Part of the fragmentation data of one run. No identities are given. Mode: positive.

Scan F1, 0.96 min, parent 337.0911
small (up to 8%): 86.0078 / 127.0446 / 134.9556 / 241.1006 | medium (8 to 33%): 83.9910 / 98.9259 / 112.0406 / 119.9159 / 120.0370 / 130.0080 / 155.9452 / 171.0437 / 198.9646 / 258.1330 / 274.9534 / 286.1312 / 292.9700 / 337.0886 | large (over 33%): 101.9021 / 179.9323 / 197.9445 / 215.9584

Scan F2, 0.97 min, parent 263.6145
small (up to 8%): 98.9272 / 99.9278 / 102.0072 / 111.0284 / 166.0261 / 178.0998 / 180.9963 / 182.9754 / 185.9613 / 190.1016 / 200.9499 / 200.9921 / 209.0764 / 228.0914 / 251.1327 / 261.1082 | medium (8 to 33%): 83.9914 / 86.0431 / 143.0796 / 162.9844 | large (over 33%): 110.0250 / 227.0895

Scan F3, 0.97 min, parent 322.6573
small (up to 8%): 144.0456 / 226.0928 / 238.1012 | medium (8 to 33%): 83.9915 / 102.0041 / 116.0263 / 130.0578 / 141.0266 / 143.0415 / 144.0816 / 158.0564 / 159.0416 / 171.0792 / 187.0409 / 269.1037 / 300.1042 / 304.1429 | large (over 33%): 86.0070 / 86.0434 / 143.0785 / 171.0417 / 175.0859

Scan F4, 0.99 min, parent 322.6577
small (up to 8%): 67.9916 / 70.0071 / 102.0078 / 171.0781 | medium (8 to 33%): 112.0404 / 115.0414 / 116.0245 / 144.0814 / 158.0573 / 159.0395 / 186.8982 / 187.0422 / 227.0799 / 238.0981 / 269.1015 / 300.0985 | large (over 33%): 86.0068 / 86.0435 / 143.0433 / 143.0791 / 171.0427 / 175.0851

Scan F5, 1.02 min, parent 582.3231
small (up to 8%): 70.0066 / 84.0277 / 129.0235 / 169.0993 / 187.0759 / 212.0748 / 216.1147 / 240.0753 / 241.1124 / 343.2220 / 351.1528 / 352.1582 / 368.1805 / 465.2383 / 466.2415 / 564.3131 / 565.3112 | medium (8 to 33%): 130.0631 / 240.1099 | large (over 33%): 129.0602 / 215.1115 / 582.3240

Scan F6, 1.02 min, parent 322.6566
small (up to 8%): 141.0247 / 144.0802 / 168.8825 / 214.9995 | medium (8 to 33%): 70.0066 / 86.0073 / 116.0285 / 120.0367 / 143.0439 / 158.0561 / 159.0407 / 171.0432 / 186.8966 / 187.0412 / 238.0980 / 246.9062 / 269.1109 / 300.0997 / 318.1135 | large (over 33%): 86.0438 / 143.0777 / 175.0857

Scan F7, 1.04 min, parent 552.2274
small (up to 8%): 70.0070 / 119.0041 / 138.0438 / 145.0208 / 187.0398 / 245.0718 / 350.1211 / 352.9224 / 366.1508 / 442.2047 / 461.1671 | medium (8 to 33%): 137.0389 / 159.0408 / 204.0764 | large (over 33%): 136.0349 / 203.0740

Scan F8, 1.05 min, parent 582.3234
small (up to 8%): 70.0065 / 83.9907 / 84.0270 / 129.0238 / 181.1017 / 195.0825 / 212.0760 / 216.1147 / 240.0724 / 241.1124 / 368.1809 / 369.1841 / 465.2399 / 466.2478 / 564.3110 | medium (8 to 33%): 130.0631 / 240.1103 / 343.2223 / 351.1558 | large (over 33%): 129.0601 / 215.1123 / 582.3242

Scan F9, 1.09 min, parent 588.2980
small (up to 8%): 70.0079 / 173.0975 / 174.0540 / 198.0584 / 259.0814 / 357.1652 / 374.1924 / 385.1771 | medium (8 to 33%): 185.0236 / 188.0789 / 203.0590 / 257.0997 / 268.0739 / 275.1149 / 286.0848 / 304.1095 / 402.1913 | large (over 33%): 187.0755 / 202.0530 / 285.1002 / 303.1118 / 384.1783

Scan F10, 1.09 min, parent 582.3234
small (up to 8%): 84.0284 / 130.0640 / 155.0445 / 171.0406 / 195.0473 / 212.0787 / 240.0730 / 337.0860 / 351.1561 / 352.1574 / 368.1791 / 379.9476 / 448.2200 / 466.2435 / 483.2508 | medium (8 to 33%): 216.1170 / 240.1089 / 343.2179 / 465.2403 | large (over 33%): 129.0601 / 215.1118 / 582.3237

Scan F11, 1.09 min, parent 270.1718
small (up to 8%): 101.9027 / 132.9147 / 168.8908 / 168.9460 / 210.1351 / 253.1423 | medium (8 to 33%): 98.0102 / 113.0628 / 130.9614 / 138.0897 / 141.0626 / 148.9346 / 166.0877 / 166.9496 / 184.1216 / 192.9304 / 195.0579 / 210.9420 / 212.1209 / 270.1723 | large (over 33%): 183.1176 / 211.1165

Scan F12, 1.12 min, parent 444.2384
small (up to 8%): 72.0261 / 83.9926 / 129.0606 / 133.0186 / 169.0968 / 171.0428 / 174.0955 / 185.1327 / 197.0982 / 201.0960 / 231.0868 / 256.1468 | medium (8 to 33%): 70.0069 / 86.0430 / 130.0094 / 173.0941 / 213.0592 / 227.0747 / 245.1087 | large (over 33%): 147.0385 / 230.0883 / 244.1063

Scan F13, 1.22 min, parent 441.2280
small (up to 8%): 86.0082 / 102.0081 / 129.0609 / 181.0620 / 185.1338 / 198.1061 / 201.0965 / 209.0668 / 213.0670 / 228.0814 / 228.1103 / 231.0841 / 441.2341 | medium (8 to 33%): 70.0072 / 116.0263 / 170.1048 / 230.0885 / 244.1069 / 326.1561 | large (over 33%): 169.0999 / 197.0982 / 227.0760

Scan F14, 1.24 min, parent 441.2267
small (up to 8%): 86.0429 / 100.0253 / 102.0065 / 147.0403 / 171.0428 / 181.0637 / 201.0937 / 209.0642 / 211.1228 / 228.0777 / 244.1039 / 245.0907 / 327.1567 | medium (8 to 33%): 70.0073 / 116.0261 / 170.1034 / 229.0932 / 230.0905 / 326.1549 | large (over 33%): 169.0996 / 197.0985 / 227.0778

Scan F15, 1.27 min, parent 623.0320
small (up to 8%): 289.9255 / 351.9476 / 353.9460 / 457.9772 / 559.0217 | medium (8 to 33%): 331.9395 / 393.9602 / 413.9675 / 415.9627 / 455.9804 / 475.9887 / 541.0075 / 558.0152 | large (over 33%): 477.9839 / 540.0035 / 623.0322

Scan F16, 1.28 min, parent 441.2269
small (up to 8%): 86.0419 / 129.0581 / 147.0390 / 170.1041 / 173.0962 / 198.1027 / 201.0947 / 209.0654 / 228.0822 / 229.0921 / 245.0880 / 316.9471 / 327.1595 / 441.2319 | medium (8 to 33%): 70.0067 / 116.0263 / 230.0885 / 244.1037 | large (over 33%): 169.0996 / 197.0988 / 227.0771 / 326.1591

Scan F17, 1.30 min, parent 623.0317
small (up to 8%): 289.9241 / 333.9355 / 351.9473 / 353.9464 / 457.9748 / 478.9834 / 541.0067 | medium (8 to 33%): 331.9395 / 393.9608 / 413.9662 / 415.9617 / 455.9810 / 475.9882 / 558.0142 | large (over 33%): 477.9834 / 540.0029 / 623.0324

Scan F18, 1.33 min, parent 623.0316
small (up to 8%): 269.9149 / 289.9252 / 331.9394 / 351.9473 / 353.9426 / 395.9545 / 457.9773 / 478.9822 | medium (8 to 33%): 393.9602 / 413.9661 / 415.9631 / 455.9799 / 475.9871 / 477.9843 / 541.0072 / 558.0137 | large (over 33%): 540.0032 / 623.0319

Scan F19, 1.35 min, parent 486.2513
small (up to 8%): 116.0465 / 130.0074 / 141.0273 / 225.1001 / 227.0938 / 389.1883 / 390.1990 | medium (8 to 33%): 70.0074 / 86.0425 / 101.0221 / 115.0408 / 148.0242 / 196.1168 / 197.0997 / 214.1275 / 242.1255 / 339.1892 / 371.1821 / 469.2222 / 486.2546 | large (over 33%): 198.0949 / 226.0928

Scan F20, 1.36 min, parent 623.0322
small (up to 8%): 287.9292 / 289.9240 / 291.9209 / 351.9475 / 353.9430 / 457.9772 | medium (8 to 33%): 331.9401 / 393.9615 / 413.9671 / 415.9657 / 455.9813 / 475.9879 / 541.0060 | large (over 33%): 477.9836 / 540.0033 / 558.0156 / 623.0325

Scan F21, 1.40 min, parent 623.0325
small (up to 8%): 289.9244 / 351.9476 / 373.9511 / 457.9748 / 478.9788 / 559.0170 | medium (8 to 33%): 331.9395 / 393.9598 / 413.9664 / 415.9630 / 455.9795 / 475.9881 / 477.9836 / 541.0064 / 558.0139 | large (over 33%): 540.0024 / 623.0319

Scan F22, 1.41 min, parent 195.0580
small (up to 8%): 70.8996 / 100.8934 / 108.9101 / 111.9387 / 130.9213 / 148.9376 / 155.9390 | medium (8 to 33%): 72.8798 / 83.0071 / 90.8957 / 98.9261 / 108.9932 / 122.9993 / 139.0291 / 142.9142 / 168.9449 / 173.9515 | large (over 33%): 110.0255 / 132.9176 / 138.0259 / 150.9308 / 195.0586

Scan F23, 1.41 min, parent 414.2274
small (up to 8%): 72.0240 / 86.0431 / 115.0436 / 149.0224 / 155.0427 / 171.0782 / 178.9696 / 198.0952 / 199.0784 / 228.0834 / 274.9555 / 302.1113 / 313.1953 / 370.9378 | medium (8 to 33%): 70.0070 / 130.0069 / 143.0795 / 227.0788 / 245.1089 / 292.9650 | large (over 33%): 147.0382 / 244.1062

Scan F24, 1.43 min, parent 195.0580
small (up to 8%): 70.9009 / 83.0060 / 88.9169 / 98.9261 / 108.9916 / 111.9387 / 129.9551 / 130.9219 / 139.0264 / 148.9347 / 155.9373 / 168.9509 / 173.9526 | medium (8 to 33%): 72.8805 / 90.8958 / 110.0242 / 123.0014 / 142.9156 / 195.0575 | large (over 33%): 132.9169 / 138.0261 / 150.9306

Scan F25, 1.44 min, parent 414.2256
small (up to 8%): 86.0426 / 115.0420 / 141.0256 / 149.0204 / 149.0483 / 178.9676 / 179.9286 / 226.0967 / 229.0187 / 261.1009 / 274.9597 / 292.9680 / 302.1154 / 337.0904 | medium (8 to 33%): 70.0073 / 130.0082 / 143.0796 / 148.0412 / 227.0769 / 245.1069 | large (over 33%): 147.0378 / 244.1052

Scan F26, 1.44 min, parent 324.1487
small (up to 8%): 98.9245 / 112.0423 / 169.0483 / 187.0614 / 255.0806 / 292.1483 / 303.0679 / 311.1585 | medium (8 to 33%): 70.0082 / 120.0377 / 155.0501 / 178.0547 / 183.0907 / 183.1154 / 186.8976 / 200.1211 / 210.0624 / 213.0618 / 244.1166 / 271.1386 / 273.1195 | large (over 33%): 272.1150

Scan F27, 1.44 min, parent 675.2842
small (up to 8%): 217.0555 / 296.1031 / 314.1186 / 334.1331 / 337.0927 / 365.1272 / 366.1295 / 622.0247 | medium (8 to 33%): 185.0590 / 227.0402 / 235.0692 / 245.0572 / 333.1366 / 344.1302 | large (over 33%): 332.1313

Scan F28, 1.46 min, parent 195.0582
small (up to 8%): 83.0069 / 88.9151 / 100.8941 / 108.9113 / 111.9369 / 129.9538 / 130.9178 / 139.0271 / 148.9355 / 155.9381 / 168.9448 / 173.9557 | medium (8 to 33%): 70.8998 / 72.8792 / 90.8968 / 110.0249 / 122.9984 / 142.9144 / 195.0563 | large (over 33%): 132.9175 / 138.0260 / 150.9307

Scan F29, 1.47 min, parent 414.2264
small (up to 8%): 83.9916 / 115.0410 / 148.0471 / 149.0192 / 155.0456 / 196.9840 / 234.9381 / 252.9468 / 274.9594 / 302.1209 / 331.2057 / 337.0909 / 352.9207 | medium (8 to 33%): 70.0067 / 86.0439 / 130.0082 / 227.0773 / 245.1109 / 292.9649 | large (over 33%): 143.0775 / 147.0383 / 244.1062

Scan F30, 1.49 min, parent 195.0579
small (up to 8%): 88.9152 / 98.9225 / 100.8941 / 108.9930 / 111.9379 / 116.9426 / 130.9211 / 155.9360 / 173.9523 | medium (8 to 33%): 70.9002 / 72.8805 / 83.0073 / 90.8955 / 110.0244 / 123.0000 / 142.9143 / 148.9359 / 168.9435 / 195.0580 | large (over 33%): 132.9169 / 138.0261 / 150.9317

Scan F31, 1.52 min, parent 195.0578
small (up to 8%): 72.0229 / 83.0058 / 88.9157 / 100.8948 / 108.9105 / 111.9384 / 130.9216 / 139.0291 / 148.9368 / 155.9381 / 168.9449 / 173.9521 | medium (8 to 33%): 70.9006 / 72.8805 / 90.8965 / 110.0249 / 122.9999 / 142.9145 / 195.0569 | large (over 33%): 132.9173 / 138.0262 / 150.9316

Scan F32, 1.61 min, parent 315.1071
small (up to 8%): 105.9871 / 134.9546 / 136.8916 / 148.9747 / 152.9669 / 190.9298 / 192.9335 / 197.9465 / 209.9578 / 215.9586 / 230.9992 / 257.1334 / 274.9537 / 292.9693 | medium (8 to 33%): 98.9265 / 116.9404 / 150.0268 / 176.9562 / 194.9716 | large (over 33%): 104.9857 / 149.0218

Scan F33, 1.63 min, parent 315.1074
small (up to 8%): 129.0593 / 134.9554 / 136.8951 / 150.0240 / 153.0664 / 173.9255 / 196.9698 / 197.9458 / 212.9803 / 250.9579 / 252.9657 / 256.9460 / 274.9595 / 292.9685 | medium (8 to 33%): 98.9279 / 110.0239 / 116.9396 / 176.9567 / 194.9693 | large (over 33%): 104.9858 / 149.0219

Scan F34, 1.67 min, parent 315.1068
small (up to 8%): 105.9924 / 110.0220 / 134.9373 / 134.9554 / 152.9663 / 212.9827 / 256.9462 / 260.9297 / 274.9570 | medium (8 to 33%): 98.9259 / 116.9415 / 150.0256 / 176.9571 / 194.9698 / 292.9675 | large (over 33%): 104.9852 / 149.0222

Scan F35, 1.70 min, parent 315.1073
small (up to 8%): 70.0072 / 93.0226 / 110.0247 / 132.9177 / 134.9554 / 172.9111 / 212.9807 / 231.1020 / 274.9591 / 275.9622 | medium (8 to 33%): 98.9259 / 116.9429 / 150.0254 / 176.9564 / 194.9679 / 292.9686 | large (over 33%): 104.9848 / 149.0218

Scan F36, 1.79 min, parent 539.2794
small (up to 8%): 129.0593 / 286.1233 / 422.1937 / 424.2099 | medium (8 to 33%): 128.0478 / 171.0429 / 211.0870 / 216.1162 / 228.0794 / 250.0998 / 268.1067 / 272.1385 / 297.1374 / 325.1362 / 337.0932 / 482.2562 / 521.2577 | large (over 33%): 127.0439 / 155.0441 / 215.1127 / 385.1971 / 539.2787

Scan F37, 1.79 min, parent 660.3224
small (up to 8%): 102.0051 / 143.0407 / 143.0792 / 188.0709 / 270.0887 / 440.1656 / 458.1823 / 543.2725 / 572.2788 | medium (8 to 33%): 86.0432 / 159.0423 / 171.0427 / 171.0801 / 203.1098 / 256.1458 / 288.0968 / 367.1861 / 374.1967 / 571.2722 / 660.3191 | large (over 33%): 284.1422 / 373.1973

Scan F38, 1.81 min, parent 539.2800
small (up to 8%): 143.0431 / 171.0421 / 228.0710 / 240.1139 / 276.9307 / 326.1389 / 386.2041 / 422.1938 / 521.2733 | medium (8 to 33%): 128.0497 / 156.0489 / 250.0975 / 268.1077 / 272.1424 / 325.1357 / 482.2549 / 483.2652 | large (over 33%): 127.0444 / 155.0444 / 215.1126 / 385.1988 / 539.2792

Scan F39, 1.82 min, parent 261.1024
small (up to 8%): 70.0071 / 98.0099 / 99.9305 / 119.0048 / 139.9631 / 156.9887 / 158.9619 / 176.9734 / 182.9733 / 188.0762 / 198.9577 / 200.9493 / 200.9881 | medium (8 to 33%): 107.0019 / 134.9552 / 136.0352 / 152.9707 / 154.0355 / 155.0441 / 194.9870 | large (over 33%): 98.9260 / 116.9412

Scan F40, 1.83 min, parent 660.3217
small (up to 8%): 86.0437 / 143.0416 / 143.0803 / 188.0708 / 203.1080 / 243.0756 / 260.1404 / 442.2235 / 458.1815 / 553.2583 / 572.2715 | medium (8 to 33%): 159.0413 / 256.1433 / 284.1417 / 288.0973 / 367.1835 / 374.2007 / 543.2735 / 571.2695 / 660.3243 | large (over 33%): 171.0427 / 373.1982

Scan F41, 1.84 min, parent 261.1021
small (up to 8%): 70.0067 / 91.0016 / 98.0097 / 110.0244 / 113.0247 / 119.0042 / 137.0390 / 155.0446 / 158.9609 / 176.9754 / 182.9771 / 188.0744 / 194.9883 / 200.9548 / 261.1024 | medium (8 to 33%): 107.0024 / 134.9559 / 136.0354 / 152.9691 / 154.0357 | large (over 33%): 98.9261 / 116.9403

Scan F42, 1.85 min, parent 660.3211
small (up to 8%): 86.0419 / 107.9189 / 288.0959 / 300.1014 / 367.1862 / 385.1969 / 544.2819 / 572.2697 | medium (8 to 33%): 143.0417 / 143.0782 / 159.0402 / 171.0817 / 203.1125 / 256.1424 / 284.1476 / 374.2000 / 459.1848 / 543.2874 / 571.2757 / 660.3260 | large (over 33%): 171.0435 / 373.1975

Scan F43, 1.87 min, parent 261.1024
small (up to 8%): 70.0071 / 91.0024 / 98.0098 / 110.0256 / 113.0244 / 118.9374 / 119.0036 / 155.0444 / 157.9754 / 158.9595 / 176.9750 / 185.9624 / 194.9851 / 200.9909 / 261.1043 | medium (8 to 33%): 107.0018 / 134.9559 / 136.0347 / 152.9697 / 154.0366 | large (over 33%): 98.9261 / 116.9409

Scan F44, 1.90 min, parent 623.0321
small (up to 8%): 289.9238 / 331.9369 / 351.9476 / 353.9430 / 559.0197 | medium (8 to 33%): 393.9610 / 413.9683 / 415.9631 / 455.9812 / 475.9887 / 477.9846 / 541.0049 / 558.0149 | large (over 33%): 540.0021 / 623.0328

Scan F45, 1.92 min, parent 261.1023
small (up to 8%): 98.0113 / 99.9307 / 101.9036 / 107.0015 / 117.9426 / 135.9590 / 136.0352 / 136.9874 / 152.9695 / 154.0352 / 158.9377 / 158.9615 / 176.9462 / 176.9747 / 177.9795 / 185.9621 / 194.9868 / 200.9487 / 200.9858 | medium (8 to 33%): 134.9557 | large (over 33%): 98.9258 / 116.9411

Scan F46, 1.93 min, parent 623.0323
small (up to 8%): 287.9294 / 289.9240 / 331.9379 / 351.9474 / 353.9422 / 395.9577 / 457.9769 | medium (8 to 33%): 393.9601 / 413.9683 / 415.9641 / 455.9807 / 475.9883 / 477.9843 / 541.0065 / 558.0145 | large (over 33%): 540.0030 / 623.0320

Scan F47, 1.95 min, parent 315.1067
small (up to 8%): 101.9012 / 110.0256 / 119.9240 / 134.9566 / 150.0254 / 156.0335 / 158.9750 / 194.9703 / 212.9788 / 233.0444 / 257.9490 / 274.9546 | medium (8 to 33%): 98.9256 / 104.9857 / 116.9406 / 176.9581 / 292.9666 | large (over 33%): 149.0219

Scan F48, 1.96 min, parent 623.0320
small (up to 8%): 289.9250 / 331.9391 / 351.9472 / 353.9456 / 395.9567 / 457.9757 | medium (8 to 33%): 393.9589 / 413.9671 / 415.9641 / 455.9801 / 475.9868 / 477.9832 / 541.0060 / 558.0138 | large (over 33%): 540.0031 / 623.0320

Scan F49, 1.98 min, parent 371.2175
small (up to 8%): 98.9230 / 101.0601 / 120.0357 / 134.9545 / 147.0788 / 195.0799 / 222.0964 / 223.0804 / 240.1139 / 242.0996 / 243.1468 / 252.9498 / 290.9302 / 297.9703 | medium (8 to 33%): 84.0266 / 86.0429 / 130.0646 / 149.0212 / 258.1219 / 371.2180 | large (over 33%): 129.0603

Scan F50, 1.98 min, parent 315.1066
small (up to 8%): 105.9889 / 134.9566 / 150.0261 / 151.0238 / 155.9983 / 168.9304 / 170.9198 / 194.9712 / 212.9851 / 256.0515 / 256.9436 / 274.9547 | medium (8 to 33%): 98.9247 / 104.9856 / 116.9415 / 176.9568 / 292.9669 | large (over 33%): 149.0215

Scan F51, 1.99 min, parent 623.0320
small (up to 8%): 289.9248 / 351.9466 / 353.9425 / 457.9769 / 478.9819 / 559.0191 | medium (8 to 33%): 331.9395 / 393.9596 / 413.9682 / 415.9632 / 455.9797 / 475.9877 / 477.9837 / 541.0070 / 558.0148 | large (over 33%): 540.0034 / 623.0314

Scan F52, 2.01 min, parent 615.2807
small (up to 8%): 70.0091 / 171.0391 / 195.0845 / 199.0805 / 222.1008 / 223.0838 / 249.0853 / 284.1459 / 286.1209 / 340.1165 / 341.1662 / 370.1700 / 466.2270 | medium (8 to 33%): 129.0596 / 150.0202 / 209.0639 / 240.1096 / 248.0911 / 351.1535 / 369.1664 / 615.2809 | large (over 33%): 247.0886

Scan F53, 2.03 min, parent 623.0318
small (up to 8%): 289.9245 / 291.9214 / 351.9472 / 353.9438 / 395.9583 / 457.9764 | medium (8 to 33%): 331.9390 / 393.9604 / 413.9678 / 415.9645 / 455.9805 / 475.9881 / 477.9838 / 541.0065 / 558.0156 | large (over 33%): 540.0023 / 623.0317

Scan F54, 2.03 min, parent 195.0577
small (up to 8%): 70.9019 / 72.8795 / 88.9161 / 98.9263 / 108.9118 / 111.9379 / 130.9213 / 139.0286 / 148.9333 / 154.0383 / 155.9386 / 168.9453 / 173.9505 | medium (8 to 33%): 83.0056 / 90.8960 / 110.0241 / 122.9992 / 142.9141 / 195.0577 | large (over 33%): 132.9171 / 138.0261 / 150.9315

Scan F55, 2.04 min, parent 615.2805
small (up to 8%): 70.0056 / 150.0209 / 181.0643 / 222.0967 / 241.1120 / 249.0854 / 286.1205 / 323.1546 / 341.1671 / 352.1538 / 358.1300 / 370.1686 / 376.1407 / 466.2210 | medium (8 to 33%): 129.0605 / 209.0644 / 240.1102 / 248.0913 / 351.1527 / 369.1641 / 615.2821 | large (over 33%): 247.0884

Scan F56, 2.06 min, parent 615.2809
small (up to 8%): 70.0073 / 181.0649 / 195.0833 / 222.0981 / 249.0873 / 286.1204 / 323.1553 / 341.1703 / 358.1306 / 370.1692 / 376.1406 / 466.2264 / 597.2672 | medium (8 to 33%): 129.0602 / 150.0207 / 209.0643 / 240.1111 / 248.0912 / 351.1536 / 369.1658 / 615.2812 | large (over 33%): 247.0880

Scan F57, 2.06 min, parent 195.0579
small (up to 8%): 70.9006 / 72.8798 / 83.0065 / 98.9276 / 108.9129 / 111.0238 / 111.9383 / 116.9397 / 124.0012 / 130.9222 / 139.0317 / 148.9370 / 155.9346 / 168.9437 | medium (8 to 33%): 90.8955 / 110.0247 / 122.9989 / 142.9136 / 195.0572 | large (over 33%): 132.9170 / 138.0258 / 150.9311

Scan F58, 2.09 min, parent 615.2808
small (up to 8%): 70.0083 / 181.0650 / 195.0804 / 222.0975 / 249.0849 / 286.1234 / 323.1550 / 337.1726 / 341.1685 / 358.1335 / 370.1681 / 376.1380 / 466.2207 | medium (8 to 33%): 129.0605 / 150.0204 / 209.0654 / 240.1102 / 248.0919 / 351.1527 / 369.1652 / 615.2831 | large (over 33%): 247.0880

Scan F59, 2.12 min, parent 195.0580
small (up to 8%): 68.9854 / 70.9006 / 84.0276 / 100.8939 / 108.9932 / 111.9380 / 129.9512 / 130.9200 / 139.0289 / 148.9334 / 168.9455 | medium (8 to 33%): 72.8793 / 83.0062 / 90.8956 / 110.0252 / 122.9994 / 142.9143 / 155.9370 | large (over 33%): 132.9173 / 138.0262 / 150.9311 / 195.0582

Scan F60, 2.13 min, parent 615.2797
small (up to 8%): 70.0071 / 102.0049 / 150.0221 / 181.0646 / 209.0640 / 222.0946 / 249.0955 / 286.1186 / 287.1240 / 333.1372 / 358.1306 / 370.1704 / 376.1454 / 466.2196 / 597.2765 | medium (8 to 33%): 129.0602 / 240.1121 / 248.0929 / 351.1514 / 369.1671 / 615.2822 | large (over 33%): 247.0884

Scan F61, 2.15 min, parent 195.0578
small (up to 8%): 70.0064 / 88.9174 / 100.8946 / 108.9921 / 111.9387 / 130.9195 / 139.0307 / 148.9359 / 154.0355 / 155.9384 | medium (8 to 33%): 70.9003 / 72.8805 / 83.0068 / 90.8957 / 110.0256 / 122.9995 / 142.9137 / 168.9440 / 195.0577 | large (over 33%): 132.9174 / 138.0261 / 150.9314

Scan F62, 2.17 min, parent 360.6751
small (up to 8%): 104.9856 / 130.0640 / 163.0386 / 166.0244 / 244.1053 | medium (8 to 33%): 70.0078 / 83.9897 / 84.0259 / 156.0379 / 176.0846 / 181.0257 / 207.1264 / 223.1267 / 226.1024 / 235.0957 / 251.1216 / 289.1430 / 292.9666 / 337.1360 | large (over 33%): 110.0248 / 116.0247 / 129.0602

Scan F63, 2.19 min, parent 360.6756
small (up to 8%): 251.1261 / 256.9453 | medium (8 to 33%): 70.0065 / 83.9916 / 84.0266 / 86.0440 / 156.0410 / 163.0399 / 166.0267 / 176.0872 / 181.0284 / 223.1311 / 226.0928 / 235.0965 / 244.1022 / 253.1044 / 289.1409 / 337.1388 / 355.1477 | large (over 33%): 110.0242 / 116.0259 / 129.0601

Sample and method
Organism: Bifidobacterium longum subsp. infantis
MS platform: impact HD
Extract: 50% methanol-water
Strain: ATCC 15697
Treatment: no supplement (control)
Medium: diluted BHI
Time: 48 h
Setting: anaerobic
Study: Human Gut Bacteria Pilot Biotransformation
